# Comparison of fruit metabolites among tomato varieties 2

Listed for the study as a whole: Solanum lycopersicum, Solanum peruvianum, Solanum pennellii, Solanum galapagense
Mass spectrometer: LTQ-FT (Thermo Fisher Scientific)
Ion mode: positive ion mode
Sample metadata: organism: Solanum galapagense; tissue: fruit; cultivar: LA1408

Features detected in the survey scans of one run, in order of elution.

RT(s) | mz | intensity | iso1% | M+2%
3220 | 378.020 | 5.7e3 | - | -
3222 | 798.545 | 1.0e4 | - | -
3222 | 609.314 | 6.2e3 | - | -
3224 | 266.233 | 1.1e4 | - | -
3226 | 779.571 | 5.8e4 | 40 | -
3226 | 810.612 | 1.5e4 | - | -
3226 | 617.504 | 1.1e4 | - | -
3226 | 379.044 | 6.3e3 | - | -
3226 | 380.043 | 6.2e3 | - | -
3226 | 810.437 | 6.2e3 | - | -
3227 | 282.280 | 1.6e4 | - | -
3227 | 1388.853 | 1.5e4 | 65 | -
3227 | 799.046 | 1.3e4 | - | -
3227 | 461.401 | 9.0e3 | - | -
3227 | 237.187 | 6.9e3 | - | -
3229 | 617.516 | 6.6e4 | 43 | -
3229 | 409.262 | 2.3e4 | 47 | -
3229 | 1199.701 | 1.3e4 | 120 | -
3229 | 866.639 | 6.9e3 | - | -
3231 | 381.036 | 2.1e4 | - | -
3231 | 618.507 | 6.8e3 | - | -
3231 | 376.023 | 5.0e3 | - | -
3235 | 796.578 | 1.6e4 | - | -
3235 | 818.529 | 9.2e3 | - | -
3237 | 1387.851 | 1.9e4 | - | -
3237 | 1156.599 | 9.1e3 | - | -
3237 | 779.551 | 6.5e3 | - | -
3237 | 617.527 | 5.5e3 | - | -
3239 | 308.001 | 2.4e4 | - | -
3239 | 782.589 | 8.7e3 | - | -
3243 | 610.296 | 9.5e3 | - | -
3243 | 810.381 | 7.1e3 | - | -
3245 | 781.561 | 1.4e4 | - | -
3245 | 818.415 | 8.8e3 | - | -
3245 | 469.348 | 8.6e3 | - | -
3248 | 1124.723 | 6.2e3 | - | -
3250 | 381.036 | 2.2e4 | - | -
3250 | 540.939 | 7.0e3 | - | -
3252 | 541.282 | 1.3e4 | - | -
3252 | 1126.693 | 1.2e4 | - | -
3252 | 553.263 | 1.2e4 | 86 | -
3252 | 311.995 | 7.7e3 | - | -
3252 | 810.437 | 6.2e3 | 109 | -
3254 | 782.553 | 1.1e4 | - | -
3256 | 780.558 | 2.4e4 | - | -
3256 | 1253.536 | 1.1e4 | - | -
3256 | 758.588 | 6.6e3 | - | -
3256 | 236.177 | 5.7e3 | - | -
3256 | 378.019 | 4.4e3 | - | -
3258 | 308.001 | 2.2e4 | - | -
3258 | 1123.605 | 1.1e4 | - | -
3258 | 783.544 | 4.4e3 | - | -
3260 | 539.615 | 1.0e4 | - | -
3261 | 1125.647 | 7.5e3 | - | -
3261 | 885.556 | 7.3e3 | - | -
3261 | 759.557 | 7.1e3 | - | -
3261 | 611.277 | 6.1e3 | - | -
3261 | 540.956 | 4.7e3 | - | -
3265 | 377.043 | 6.0e4 | - | -
3265 | 609.242 | 5.2e3 | - | -
3267 | 818.416 | 1.0e4 | - | -
3269 | 308.001 | 2.7e4 | - | -
3269 | 309.998 | 2.5e4 | - | -
3269 | 758.554 | 1.3e4 | - | -
3269 | 844.690 | 6.9e3 | - | -
3269 | 1119.690 | 5.9e3 | - | -
3271 | 1124.607 | 4.5e3 | - | -
3273 | 540.602 | 6.6e3 | - | -
3275 | 1118.688 | 7.5e3 | - | -
3275 | 611.276 | 4.6e3 | - | -
3277 | 380.042 | 5.9e3 | - | -
3279 | 1428.099 | 2.4e4 | - | -
3279 | 734.532 | 1.1e4 | - | -
3280 | 397.267 | 2.9e4 | - | -
3280 | 1124.076 | 5.5e3 | - | -
3280 | 378.050 | 3.5e3 | - | -
3282 | 714.579 | 1.4e4 | 46 | -
3282 | 1428.032 | 1.1e4 | - | -
3282 | 1168.702 | 6.3e3 | - | -
3284 | 397.261 | 5.1e3 | - | -
3286 | 714.537 | 6.9e4 | 48 | 11
3286 | 734.031 | 1.9e4 | - | -
3286 | 376.050 | 6.4e3 | - | -
3286 | 1119.689 | 6.0e3 | - | -
3286 | 782.542 | 5.7e3 | - | -
3286 | 381.032 | 4.5e3 | - | -
3288 | 397.769 | 1.4e4 | - | -
3288 | 1090.805 | 9.7e3 | - | -
3290 | 1428.107 | 3.6e4 | 90 | 52
3290 | 1132.745 | 1.7e4 | 71 | -
3290 | 1323.841 | 1.2e4 | - | -
3290 | 781.562 | 1.0e4 | - | -
3290 | 1429.038 | 1.0e4 | - | -
3290 | 1103.707 | 7.6e3 | - | -
3292 | 733.528 | 2.4e4 | - | -
3292 | 309.998 | 2.1e4 | - | -
3292 | 1167.194 | 1.6e4 | 105 | -
3292 | 715.571 | 1.4e4 | - | -
3292 | 801.623 | 1.3e4 | - | -
3292 | 717.564 | 8.6e3 | - | -
3292 | 470.358 | 8.1e3 | - | -
3294 | 714.495 | 5.9e3 | - | -
3296 | 1322.836 | 1.6e4 | - | -
3300 | 782.589 | 6.6e3 | - | -
3303 | 415.200 | 3.6e4 | - | -
3303 | 1102.719 | 3.5e4 | - | -
3303 | 376.046 | 3.0e4 | - | -
3303 | 382.031 | 2.6e4 | - | -
3303 | 415.449 | 2.1e4 | - | -
3303 | 377.038 | 2.0e4 | - | -
3303 | 376.024 | 8.6e3 | - | -
3303 | 235.186 | 8.5e3 | - | -
3305 | 415.452 | 2.3e4 | - | -
3307 | 540.604 | 3.4e4 | 99 | -
3307 | 1115.580 | 1.4e4 | - | -
3307 | 378.020 | 6.1e3 | - | -
3308 | 307.998 | 4.1e4 | - | -
3308 | 539.613 | 1.2e4 | - | -
3308 | 269.811 | 1.1e4 | - | -
3310 | 1114.558 | 2.2e4 | 100 | -
3310 | 1080.556 | 2.1e4 | - | -
3310 | 811.904 | 1.9e4 | - | -
3310 | 236.186 | 7.7e3 | - | -
3313 | 810.937 | 2.5e4 | - | -
3313 | 1217.557 | 2.4e4 | - | -
3313 | 235.175 | 7.1e3 | - | -
3313 | 309.987 | 5.5e3 | - | -
3314 | 267.951 | 4.1e4 | - | -
3314 | 376.035 | 2.9e4 | - | -
3314 | 311.992 | 2.1e4 | - | -
3314 | 1495.761 | 9.3e3 | - | -
3316 | 1115.560 | 1.7e4 | - | -
3316 | 359.749 | 1.1e4 | - | -
3318 | 553.598 | 4.5e4 | - | -
3318 | 1217.573 | 2.5e4 | - | -
3318 | 553.933 | 1.8e4 | - | -
3318 | 1080.891 | 1.2e4 | - | -
3318 | 612.292 | 1.1e4 | - | -
3318 | 269.808 | 9.9e3 | - | -
3318 | 1218.627 | 5.3e3 | - | -
3319 | 818.415 | 4.4e4 | - | -
3319 | 810.380 | 4.4e4 | 75 | -
3319 | 235.177 | 2.4e4 | - | -
3319 | 1139.659 | 1.5e4 | - | -
3319 | 1123.643 | 9.3e3 | - | -
3319 | 570.316 | 6.9e3 | - | -
3319 | 1217.513 | 4.8e3 | - | -
3321 | 548.272 | 8.3e3 | - | -
3321 | 309.001 | 7.8e3 | - | -
3321 | 312.001 | 6.4e3 | - | -
3325 | 378.037 | 6.2e4 | - | -
3325 | 267.951 | 5.5e4 | - | -
3325 | 608.275 | 2.8e3 | - | -
3327 | 265.954 | 5.7e4 | - | -
3327 | 641.274 | 6.4e3 | - | -
3330 | 810.397 | 6.7e4 | - | -
3330 | 267.951 | 5.7e4 | - | -
3330 | 359.753 | 8.6e3 | - | -
3330 | 1115.570 | 5.8e3 | - | -
3336 | 215.849 | 9.3e3 | - | -
3336 | 309.987 | 5.4e3 | - | -
3338 | 1101.697 | 7.8e4 | - | -
3338 | 810.380 | 5.9e4 | 64 | -
3338 | 1217.558 | 3.2e4 | 56 | -
3338 | 359.742 | 1.4e4 | - | -
3338 | 1361.261 | 1.2e4 | - | -
3338 | 553.253 | 1.1e4 | 128 | -
3338 | 810.345 | 1.0e4 | - | -
3340 | 553.263 | 7.1e4 | - | -
3340 | 812.426 | 5.2e4 | - | -
3340 | 570.327 | 4.9e4 | 70 | -
3340 | 312.999 | 3.1e4 | - | -
3340 | 269.948 | 3.0e4 | - | -
3340 | 380.034 | 2.9e4 | - | -
3340 | 541.284 | 2.7e4 | - | -
3340 | 834.413 | 2.7e4 | - | -
3340 | 415.450 | 2.7e4 | - | -
3340 | 313.993 | 2.4e4 | - | -
3340 | 625.279 | 2.3e4 | - | -
3340 | 539.621 | 1.8e4 | - | -
3340 | 810.950 | 1.8e4 | - | -
3340 | 534.941 | 1.7e4 | - | -
3340 | 609.241 | 1.6e4 | - | -
3340 | 1119.740 | 1.4e4 | - | -
3340 | 830.399 | 1.3e4 | - | -
3340 | 539.602 | 1.3e4 | - | -
3340 | 570.316 | 9.5e3 | - | -
3340 | 540.937 | 9.3e3 | - | -
3340 | 812.926 | 7.2e3 | - | -
3340 | 810.468 | 6.4e3 | - | -
3340 | 811.453 | 6.1e3 | - | -
3343 | 378.038 | 5.2e4 | - | -
3346 | 265.955 | 5.6e4 | - | -
3346 | 309.004 | 4.9e4 | - | -
3346 | 1217.555 | 2.7e4 | - | -
3346 | 553.922 | 4.9e3 | - | -
3347 | 810.380 | 4.5e4 | - | -
3347 | 1218.511 | 4.3e3 | - | -
3351 | 1080.893 | 8.7e3 | - | -
3354 | 1101.630 | 7.5e3 | - | -
3354 | 570.316 | 6.8e3 | - | -
3355 | 309.987 | 4.5e3 | - | -
3357 | 1361.782 | 1.0e4 | - | -
3360 | 1101.660 | 1.4e4 | - | -
3360 | 553.588 | 6.5e3 | - | -
3362 | 540.604 | 3.6e3 | - | -
3365 | 1125.692 | 1.2e4 | - | -
3365 | 539.626 | 1.2e4 | - | -
3365 | 1080.561 | 9.7e3 | - | -
3365 | 359.742 | 9.6e3 | - | -
3365 | 818.394 | 8.7e3 | 63 | -
3365 | 812.924 | 7.8e3 | - | -
3366 | 553.598 | 3.0e4 | - | -
3366 | 1217.573 | 2.2e4 | - | -
3366 | 215.848 | 8.0e3 | - | -
3371 | 377.045 | 5.9e3 | - | -
3373 | 265.954 | 7.4e4 | 13 | 66
3373 | 811.887 | 4.6e3 | - | -
3374 | 810.937 | 2.6e4 | - | -
3374 | 269.948 | 2.3e4 | - | -
3374 | 359.747 | 1.1e4 | - | -
3374 | 539.614 | 1.1e4 | - | -
3376 | 376.043 | 4.7e4 | 23 | -
3376 | 810.950 | 1.5e4 | - | -
3378 | 1361.267 | 9.3e3 | - | -
3378 | 1361.793 | 6.5e3 | - | -
3378 | 312.001 | 3.7e3 | - | -
3379 | 265.954 | 5.4e4 | - | -
3379 | 547.940 | 8.0e3 | - | -
3379 | 394.312 | 6.7e3 | - | -
3383 | 415.200 | 8.5e3 | - | -
3383 | 309.001 | 5.4e3 | - | -
3384 | 570.815 | 5.3e3 | - | -
3386 | 610.264 | 1.1e4 | - | -
3386 | 812.930 | 8.1e3 | - | -
3387 | 811.384 | 1.2e4 | - | -
3387 | 280.007 | 5.2e3 | - | -
3387 | 553.587 | 4.9e3 | - | -
3387 | 609.318 | 3.9e3 | - | -
3395 | 267.953 | 3.7e4 | - | -
3397 | 811.438 | 1.4e4 | - | -
3399 | 1361.773 | 8.9e3 | - | -
3402 | 553.264 | 3.8e4 | - | -
3402 | 810.936 | 2.6e4 | - | -
3402 | 541.283 | 1.0e4 | - | -
3402 | 611.278 | 9.6e3 | - | -
3402 | 818.395 | 6.0e3 | - | -
3402 | 570.317 | 4.0e3 | - | -
3403 | 309.005 | 5.7e4 | - | -
3403 | 236.184 | 3.5e4 | - | -
3403 | 1123.642 | 4.9e3 | - | -
3405 | 359.750 | 9.1e3 | - | -
3407 | 309.000 | 3.4e3 | - | -
3411 | 810.468 | 6.6e3 | - | -
3413 | 309.004 | 5.3e4 | - | -
